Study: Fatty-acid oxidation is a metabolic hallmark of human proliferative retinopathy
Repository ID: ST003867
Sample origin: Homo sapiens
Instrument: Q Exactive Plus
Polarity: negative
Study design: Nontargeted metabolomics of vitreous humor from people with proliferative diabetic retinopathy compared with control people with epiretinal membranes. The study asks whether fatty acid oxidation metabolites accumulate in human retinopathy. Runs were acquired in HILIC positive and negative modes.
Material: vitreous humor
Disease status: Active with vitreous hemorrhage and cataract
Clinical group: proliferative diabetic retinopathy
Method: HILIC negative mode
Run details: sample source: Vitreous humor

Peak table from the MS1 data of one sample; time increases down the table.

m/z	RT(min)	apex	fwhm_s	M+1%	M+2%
73.029	2.50	1.6e5	8	-	-
179.049	2.50	5.0e5	7	-	-
130.091	2.50	2.4e5	8	-	-
87.009	2.51	5.1e5	13	-	-
179.050	2.51	3.1e5	4	-	-
401.131	2.51	2.4e5	10	-	-
156.103	2.51	2.2e5	4	-	-
359.120	2.51	8.4e5	10	-	-
181.060	2.51	7.3e5	10	4	-
404.105	2.51	4.3e5	18	-	-
200.039	2.51	4.0e5	5	-	-
175.051	2.51	1.9e5	8	-	-
318.068	2.51	1.8e5	9	-	-
310.126	2.51	1.7e5	6	-	-
159.030	2.51	1.4e5	6	-	-
377.086	2.52	8.3e5	18	-	-
173.009	2.52	2.6e5	20	-	-
472.179	2.52	2.4e5	7	-	-
225.062	2.52	5.4e5	11	-	-
383.072	2.52	2.2e5	4	-	-
84.009	2.52	1.8e5	6	-	-
221.012	2.53	1.1e6	12	-	-
125.024	2.53	2.5e5	14	-	-
117.019	2.53	1.7e5	9	-	-
76.970	2.53	1.4e6	2	-	-
212.067	2.53	8.0e5	9	-	-
229.997	2.53	4.3e5	3	-	-
382.068	2.54	1.4e6	4	-	-
201.124	2.54	1.9e5	9	-	-
212.061	2.54	1.8e5	2	-	-
132.996	2.54	1.4e5	1	-	-
130.062	2.55	1.2e6	6	6	-
283.114	2.57	2.8e5	6	-	-
152.044	2.58	2.1e5	8	-	-
212.067	2.58	7.1e5	1	-	-
86.000	2.59	3.7e5	19	-	-
76.970	2.59	1.5e6	8	-	-
175.035	2.59	2.1e5	9	-	-
246.995	2.59	2.1e5	17	-	-
227.202	2.60	1.6e5	29	-	-
